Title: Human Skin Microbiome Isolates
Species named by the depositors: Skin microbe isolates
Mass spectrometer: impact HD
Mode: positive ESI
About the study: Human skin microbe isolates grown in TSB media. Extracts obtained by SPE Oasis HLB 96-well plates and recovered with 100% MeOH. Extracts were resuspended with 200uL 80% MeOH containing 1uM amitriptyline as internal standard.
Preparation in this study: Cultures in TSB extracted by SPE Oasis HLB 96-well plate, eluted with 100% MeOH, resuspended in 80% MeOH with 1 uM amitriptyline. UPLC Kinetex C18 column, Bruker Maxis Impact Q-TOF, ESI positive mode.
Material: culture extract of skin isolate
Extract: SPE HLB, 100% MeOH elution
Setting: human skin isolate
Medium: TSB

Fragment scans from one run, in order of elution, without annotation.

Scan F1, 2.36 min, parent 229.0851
Mass Relative
181.079 100
125.048 50
153.082 13
182.082 5
70.035 5
84.017 2
126.051 2

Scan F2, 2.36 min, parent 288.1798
Mass Relative
129.079 100
72.052 37
86.069 14
84.054 6
132.079 5
130.084 4
110.047 4
158.075 4
157.078 3
70.036 3
120.056 3
130.043 3
143.055 2
73.055 2
144.060 2
156.058 2

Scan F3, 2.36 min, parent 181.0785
Mass Relative
125.047 100
181.079 82
70.037 24
153.081 24
135.071 7
84.018 7
97.050 6
153.119 4
98.950 4
154.083 3
109.055 3
84.052 3
71.039 2
151.064 2
130.978 2
137.085 2
93.044 2

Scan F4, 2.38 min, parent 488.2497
Mass Relative
183.131 100
147.055 91
104.028 51
342.175 48
357.204 43
201.089 38
260.148 38
211.128 35
229.085 34
130.027 31
70.036 31
244.115 24
488.249 23
181.079 19
341.172 17
86.069 17
120.057 17
184.134 14
217.117 12
245.115 9
343.177 9
171.058 9
127.064 8
358.209 8
155.061 8
129.080 8
294.170 8
212.130 7
148.058 7
86.033 6
324.164 6
261.150 6
143.060 5
115.063 5
173.091 5
105.030 4

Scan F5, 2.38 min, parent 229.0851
Mass Relative
181.079 100
125.048 51
183.073 51
153.082 11
182.082 6
70.036 5
184.077 4
115.030 3
84.017 3
142.044 3
229.082 3
126.052 3

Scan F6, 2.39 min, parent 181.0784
Mass Relative
125.048 100
181.078 71
70.036 38
153.081 15
115.029 13
135.068 11
111.068 11
98.950 10
126.053 9
153.118 8
98.036 7
116.961 7
108.044 6
122.062 5
97.051 5
134.974 5
136.074 4
156.061 4

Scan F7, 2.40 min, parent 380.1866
Mass Relative
272.123 100
130.027 60
315.167 51
375.174 38
147.055 30
255.096 17
70.036 17
183.131 15
84.017 14
273.125 13
227.099 11
213.072 11
183.105 10
316.169 9
376.176 8
200.133 7
112.063 7
129.079 7
104.028 6
358.146 5
115.063 5
171.057 5
155.062 4
188.076 4
127.063 4
157.088 4
244.152 4
86.069 4
120.056 4
175.100 4
84.053 4
101.045 4
131.031 4
212.087 3
110.046 3
143.096 3

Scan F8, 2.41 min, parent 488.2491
Mass Relative
183.131 100
147.055 86
244.115 73
104.028 53
70.036 51
342.175 48
120.057 46
341.173 44
357.205 39
201.089 36
211.128 33
171.057 33
229.086 31
130.027 31
217.117 30
260.148 30
86.069 29
155.061 27
129.079 26
181.078 23
488.248 22
245.115 22
127.064 21
143.060 19
86.033 18
115.062 14
343.177 10
227.086 10
173.074 9
184.134 9
110.047 9
189.068 9
294.169 8
126.032 8
116.046 8
98.034 8

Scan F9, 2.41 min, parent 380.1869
Mass Relative
272.123 100
130.027 63
315.167 52
375.173 40
147.055 32
255.095 21
70.036 20
183.131 13
273.126 13
84.016 12
227.098 12
129.079 10
183.106 10
213.072 9
316.171 8
200.133 8
112.062 7
376.175 7
358.146 6
115.063 6
86.069 6
171.057 6
104.027 6
173.110 6
157.087 5
127.063 5
244.151 5
143.096 5
155.061 5
195.061 4
110.047 4
101.045 4
167.064 4
84.053 4
120.057 4
86.033 4

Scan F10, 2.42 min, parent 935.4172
Mass Relative
486.216 100
733.318 50
935.415 37
203.086 34
287.124 31
269.112 29
284.112 28
487.219 24
734.321 22
450.193 18
649.282 17
715.306 13
274.127 13
705.322 11
213.071 10
101.045 9
716.303 8
422.198 8
447.183 8
650.285 7
141.044 6
735.318 6
468.205 6
285.116 6
488.220 5
706.324 5
442.187 5
570.251 4
270.115 4
476.211 4
552.241 4
547.250 4
288.125 4
451.195 4
424.179 4
376.143 4

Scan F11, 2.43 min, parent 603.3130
Mass Relative
244.115 100
197.112 19
603.312 18
147.055 18
245.118 14
169.114 13
136.053 9
407.186 9
233.114 7
70.036 7
261.110 6
504.242 5
227.087 5
360.184 4
130.027 3
198.113 3
171.056 3
408.190 3
129.080 2
155.061 2
342.172 2
127.064 2

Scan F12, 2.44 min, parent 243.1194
Mass Relative
84.017 100
86.069 75
132.079 25
98.950 23
120.057 22
116.963 12
197.110 12
70.035 8
84.053 7
154.052 5
110.047 5
130.041 5
130.028 4
87.073 4
129.079 4
152.086 4
85.022 4
103.028 3
139.066 2
112.059 2
152.986 2
169.115 2
172.095 2

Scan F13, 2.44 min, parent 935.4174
Mass Relative
486.216 100
733.317 47
935.414 36
284.112 33
203.086 32
287.124 31
269.112 29
487.221 26
734.320 21
450.192 17
189.069 17
649.287 17
715.306 15
274.128 14
705.322 12
171.058 11
286.127 11
422.197 11
141.044 10
244.114 9
101.045 9
933.428 9
932.444 9
155.062 8
447.187 8
213.072 8
716.297 7
603.310 7
553.256 7
127.063 7
488.221 7
468.206 7
650.284 7
735.320 6
451.197 6
570.250 6

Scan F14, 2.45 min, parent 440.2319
Mass Relative
171.057 100
155.061 94
70.036 91
129.080 82
136.054 81
127.064 74
110.046 59
86.033 59
189.069 56
279.123 55
143.060 50
115.062 49
86.069 48
183.130 47
169.113 46
143.097 44
120.057 40
173.074 36
84.053 34
197.111 29
226.104 28
244.115 27
203.086 25
167.062 24
159.056 23
156.059 22
209.075 22
172.089 21
201.106 21
197.078 20
396.266 20
269.150 19
141.080 19
328.183 19
116.047 19
169.079 18

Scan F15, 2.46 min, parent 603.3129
Mass Relative
244.115 100
197.111 21
147.055 19
603.313 17
169.115 16
245.118 13
136.054 11
407.186 9
70.036 8
171.057 8
233.114 8
261.111 7
155.061 7
227.088 6
127.064 6
129.079 5
504.243 4
189.069 4
86.033 4
360.184 4
115.063 3
143.060 3
130.027 3
226.104 3
198.114 3
342.173 3
408.188 2

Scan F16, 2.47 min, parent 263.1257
Mass Relative
120.057 100
116.046 17
103.029 14
121.060 8
170.050 7
70.036 7
160.091 5
187.105 4
86.033 4
170.077 4
91.027 2

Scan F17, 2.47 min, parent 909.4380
Mass Relative
909.436 100
553.260 88
286.129 57
610.284 36
624.298 21
554.263 20
456.204 18
268.117 15
155.061 14
189.069 14
171.057 12
611.287 10
127.064 10
454.222 9
287.131 7
325.140 7
907.456 7
721.357 7
357.170 7
907.930 7
323.125 6
625.304 6
426.230 6
457.207 6
906.425 6
343.151 5
555.266 5
70.036 5
171.095 5
567.275 5
739.330 5
606.289 4
244.113 4
891.425 4
226.103 4
129.080 4

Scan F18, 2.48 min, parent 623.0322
Mass Relative
540.004 100
623.031 97
477.985 39
558.015 33
393.964 24
475.990 22
455.984 21
413.971 15
415.967 15
331.944 12
541.005 11
171.058 9
351.951 9
289.932 7
155.061 7
457.978 6
127.063 6
189.070 6
129.080 5
86.033 5
70.036 5
395.959 4
269.923 4
353.947 4
290.916 4
291.927 4
329.949 4
287.936 4
349.957 4
226.103 4
143.060 4
478.984 4

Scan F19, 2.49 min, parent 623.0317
Mass Relative
540.004 100
623.032 90
477.985 39
558.015 31
393.964 25
475.989 23
455.983 20
413.971 16
415.966 14
331.944 13
541.006 10
171.057 10
155.061 9
351.952 8
289.932 8
457.979 7
129.079 6
127.063 6
353.947 5
269.925 5
189.069 5
290.916 5
70.036 5
291.928 5
395.959 5
329.949 5
373.956 4
333.941 4
391.968 4
143.060 4
287.936 4
125.969 4
274.920 4
86.033 4
478.982 3

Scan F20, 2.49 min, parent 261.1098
Mass Relative
120.057 100
98.949 16
170.049 12
103.028 12
160.092 11
86.034 8
121.061 8
116.046 7
170.078 7
70.035 7
84.053 6
116.962 5
187.103 5
129.079 4
91.028 4
134.974 3
110.046 3
93.044 3
215.100 2
68.021 2
153.048 2
130.043 2

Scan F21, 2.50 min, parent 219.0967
Mass Relative
120.057 100
103.029 22
146.075 20
113.010 13
128.036 12
91.027 10
98.949 9
121.060 7
129.048 5
105.044 5
116.963 3
118.040 2
174.073 2

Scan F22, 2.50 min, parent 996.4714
Mass Relative
996.471 100
553.260 49
610.280 27
286.128 26
373.164 17
554.264 16
640.292 16
189.071 13
244.117 11
993.494 11
155.062 10
994.481 10
711.333 9
268.117 9
171.057 9
456.205 8
697.315 8
127.064 7
641.298 7
611.283 7
712.335 7
992.473 6
654.311 6
541.261 6
242.102 5
414.190 5
325.142 5
285.145 5
472.201 5
511.251 5
739.337 5
226.102 4
543.241 4
624.305 4
173.073 4
693.333 4

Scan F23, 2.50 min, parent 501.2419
Mass Relative
244.115 100
147.055 47
129.079 21
70.036 16
187.068 16
171.057 15
130.027 15
155.061 15
127.064 13
245.118 12
227.088 12
230.113 10
86.069 9
115.062 8
143.060 8
86.033 8
226.102 8
132.058 7
159.071 7
189.069 6
110.047 6
84.053 6
99.029 5
143.096 5
169.113 5
120.057 5
141.080 4
173.073 4
116.046 4
242.098 4
258.111 4
148.058 4
213.107 3
169.080 3
158.067 3
286.129 3

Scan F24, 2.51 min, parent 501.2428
Mass Relative
244.115 100
147.055 53
129.079 21
70.036 19
187.068 16
171.057 15
155.061 14
130.027 14
230.113 12
245.118 12
227.086 11
127.063 11
115.062 10
99.029 8
159.072 8
86.069 8
143.060 8
86.033 7
132.058 7
226.102 6
110.047 6
143.096 6
84.053 6
116.047 6
120.057 5
258.110 4
141.081 4
242.099 4
189.070 4
169.115 4
183.130 4
173.073 4
186.106 3
185.087 3
148.059 3
102.029 3

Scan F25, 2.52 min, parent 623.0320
Mass Relative
540.004 100
623.031 98
477.985 38
558.014 34
475.990 23
393.964 23
455.983 21
413.970 16
415.967 14
331.945 13
171.057 11
541.007 9
351.951 9
155.061 8
457.980 7
189.069 7
289.932 7
353.947 6
127.064 6
129.080 6
269.925 5
143.060 5
395.958 4
70.036 4
226.103 4
333.940 4
291.927 4
287.937 4
329.948 4
115.062 4
373.957 4
290.917 4
478.983 4
86.032 4

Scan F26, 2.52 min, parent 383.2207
Mass Relative
183.131 100
173.073 59
155.061 28
211.127 26
116.047 21
127.064 17
70.036 17
268.153 12
383.221 10
129.079 10
184.134 9
86.069 9
296.150 7
286.163 6
171.057 6
110.046 5
136.053 5
86.032 4
128.047 4
120.057 4
174.076 4
143.061 4
143.096 3
240.157 3
159.056 3
84.053 3
145.076 3
169.114 3
171.093 3
212.130 3
115.064 3
84.016 2
156.060 2
175.101 2
141.044 2

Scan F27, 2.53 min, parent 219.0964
Mass Relative
120.057 100
98.949 48
103.028 36
146.075 22
113.009 18
128.035 17
116.961 16
91.028 14
134.974 12
129.048 9
84.052 8
130.040 7
121.057 6
95.035 4
131.029 4
93.040 4
160.078 4
148.053 3
144.065 3
152.988 3

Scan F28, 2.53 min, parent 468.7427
Mass Relative
129.080 100
189.069 90
171.057 54
166.067 39
86.032 38
86.069 38
70.036 36
155.060 34
143.097 32
115.062 32
127.064 31
143.060 31
84.053 24
120.057 21
173.074 21
244.116 21
136.054 20
286.128 20
240.120 20
116.047 18
159.055 17
438.267 15
141.044 15
226.103 14
193.080 13
453.288 13
324.163 13
175.100 13
466.263 13
210.108 12
141.081 12
222.108 12
172.091 12
186.104 12
187.054 11
183.130 11

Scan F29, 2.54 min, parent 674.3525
Mass Relative
244.115 100
504.242 16
233.114 14
245.118 14
147.055 12
261.110 8
505.245 5
268.153 5
407.186 5
227.088 4
70.036 3
171.094 3
143.096 3
234.117 2

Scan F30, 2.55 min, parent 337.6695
Mass Relative
244.115 100
143.096 72
147.055 59
233.114 48
130.027 31
70.036 30
227.087 23
136.054 22
72.052 17
261.110 15
171.094 9
245.118 9
234.117 6
84.017 5
144.099 5
115.062 4
148.058 3
129.079 2
268.152 2
198.106 2
226.103 2
262.113 2
137.057 2
155.061 2
228.091 2
